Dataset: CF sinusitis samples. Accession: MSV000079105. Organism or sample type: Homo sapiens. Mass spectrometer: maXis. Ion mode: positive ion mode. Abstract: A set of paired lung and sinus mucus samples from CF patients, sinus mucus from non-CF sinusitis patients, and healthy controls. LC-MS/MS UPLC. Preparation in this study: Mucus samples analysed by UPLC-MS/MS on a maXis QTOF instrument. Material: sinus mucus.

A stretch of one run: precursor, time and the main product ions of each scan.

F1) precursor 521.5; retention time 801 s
+++ [> 50 %] at m/z 395.5, 411.8, 442.5, 507.5, 422.8, 288.9, 451.3, 468.8, 489.5, 368.5.

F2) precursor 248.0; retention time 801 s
++ [10–50 %] at m/z 182.9, 231.9, 99.0, 116.9.
+++ [> 50 %] at m/z 114.9, 132.9, 200.9, 155.9, 164.9, 208.0.

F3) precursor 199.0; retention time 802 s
++ [10–50 %] at m/z 141.0, 177.0, 153.0, 175.0, 123.0, 121.0, 157.0, 98.0, 114.9.
+++ [> 50 %] at m/z 159.0.

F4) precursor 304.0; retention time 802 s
+++ [> 50 %] at m/z 224.9, 244.9, 258.9, 252.9, 236.9, 225.9, 240.9, 196.9, 217.9, 250.9.

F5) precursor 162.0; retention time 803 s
++ [10–50 %] at m/z 116.0.
+++ [> 50 %] at m/z 135.1, 134.1, 136.9, 148.1, 141.0, 103.1, 116.9, 107.0, 145.1.

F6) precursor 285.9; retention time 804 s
+++ [> 50 %] at m/z 244.9, 180.9, 226.9, 234.9, 252.9, 206.9, 262.9, 207.9, 200.4, 214.9.

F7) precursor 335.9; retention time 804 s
++ [10–50 %] at m/z 276.9, 258.9, 275.9, 294.9, 245.9, 310.8, 313.2, 253.4.
+++ [> 50 %] at m/z 312.9, 292.9.

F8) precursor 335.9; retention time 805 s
++ [10–50 %] at m/z 314.9, 313.9, 292.9, 330.9.
+++ [> 50 %] at m/z 312.9, 274.9, 260.9, 294.9, 258.9, 276.9.

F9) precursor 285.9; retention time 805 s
++ [10–50 %] at m/z 214.9, 71.5, 242.9, 196.9.
+++ [> 50 %] at m/z 198.9, 216.9, 252.9, 234.9, 176.9, 260.9.

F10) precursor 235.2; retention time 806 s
++ [10–50 %] at m/z 96.9, 191.9, 190.0.
+++ [> 50 %] at m/z 164.9, 234.9, 162.0, 164.9, 136.9, 98.0, 201.9.

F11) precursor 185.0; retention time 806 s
++ [10–50 %] at m/z 125.0, 171.0, 117.0, 117.4, 162.0, 116.9, 164.0, 101.9, 141.0.
+++ [> 50 %] at m/z 101.9.

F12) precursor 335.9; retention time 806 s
++ [10–50 %] at m/z 259.9, 297.9, 328.9.
+++ [> 50 %] at m/z 312.9, 294.9, 291.9, 292.9, 310.9, 276.9, 274.9.

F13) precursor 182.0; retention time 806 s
++ [10–50 %] at m/z 134.9, 145.5, 151.0, 154.9, 141.1, 89.0, 136.9.
+++ [> 50 %] at m/z 141.0, 159.0, 122.9.

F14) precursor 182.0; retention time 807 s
++ [10–50 %] at m/z 118.9, 127.0, 173.0, 116.9, 98.0.
+++ [> 50 %] at m/z 123.0, 102.0, 159.0, 177.0, 141.0.

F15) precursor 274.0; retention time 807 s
++ [10–50 %] at m/z 186.9, 205.9, 186.9, 208.9, 201.0.
+++ [> 50 %] at m/z 235.0, 224.9, 158.9, 168.9, 236.9.

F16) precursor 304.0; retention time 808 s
+++ [> 50 %] at m/z 216.9, 273.2, 280.9, 228.1, 248.9, 223.9, 234.9, 268.9, 243.9, 255.4.

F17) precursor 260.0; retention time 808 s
++ [10–50 %] at m/z 218.9, 134.9, 202.9, 216.9, 234.9, 238.0, 221.4.
+++ [> 50 %] at m/z 200.9, 236.9, 255.0.

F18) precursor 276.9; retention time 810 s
++ [10–50 %] at m/z 185.9, 266.8, 134.9, 200.9.
+++ [> 50 %] at m/z 212.9, 198.9, 235.0, 171.0, 152.9, 191.9.

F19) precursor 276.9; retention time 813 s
++ [10–50 %] at m/z 200.9, 116.9, 234.9, 181.0, 183.9, 184.9.
+++ [> 50 %] at m/z 235.0, 230.9, 239.9, 134.9.

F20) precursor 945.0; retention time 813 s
+++ [> 50 %] at m/z 687.4, 518.3, 213.1, 945.0, 104.1, 284.1, 768.6, 212.1, 335.7, 838.7.

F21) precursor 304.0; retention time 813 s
+++ [> 50 %] at m/z 263.9, 269.9, 199.9, 262.9, 282.4, 270.4, 258.9, 226.9, 282.9, 260.9.

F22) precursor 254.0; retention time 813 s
+++ [> 50 %] at m/z 231.4, 239.9, 216.9, 208.4, 203.9, 228.9, 230.9, 212.9, 198.9, 158.9.

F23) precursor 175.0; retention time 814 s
++ [10–50 %] at m/z 132.0, 99.0, 134.0, 162.0, 140.0, 141.0, 111.0.
+++ [> 50 %] at m/z 157.0, 139.0, 134.9.

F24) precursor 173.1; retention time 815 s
++ [10–50 %] at m/z 134.9, 143.0, 109.0, 151.0, 143.5, 134.0, 98.0, 102.0, 135.0.
+++ [> 50 %] at m/z 132.0.

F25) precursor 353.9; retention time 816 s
++ [10–50 %] at m/z 273.9, 264.9, 330.9.
+++ [> 50 %] at m/z 256.9, 294.9, 276.9, 300.9, 212.9, 222.9, 242.9.

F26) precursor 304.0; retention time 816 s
+++ [> 50 %] at m/z 216.9, 261.9, 263.9, 229.9, 203.9, 208.9, 245.4, 250.4, 131.0, 226.9.

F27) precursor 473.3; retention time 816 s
++ [10–50 %] at m/z 268.1, 315.5, 345.8, 374.8, 401.9, 356.9, 373.4, 243.9.
+++ [> 50 %] at m/z 473.3, 200.1.

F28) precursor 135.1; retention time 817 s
++ [10–50 %] at m/z 98.0, 98.5, 107.0, 116.9, 97.9, 120.9.
+++ [> 50 %] at m/z 121.1, 120.1, 106.1, 134.9.

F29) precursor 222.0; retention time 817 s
++ [10–50 %] at m/z 134.9, 141.0, 116.9, 171.0, 124.0, 103.0, 120.0.
+++ [> 50 %] at m/z 177.0, 159.0, 122.9.

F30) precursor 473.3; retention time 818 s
++ [10–50 %] at m/z 313.9.
+++ [> 50 %] at m/z 473.3, 200.1, 309.9, 365.9, 300.9, 306.5, 172.9, 330.9, 354.8.
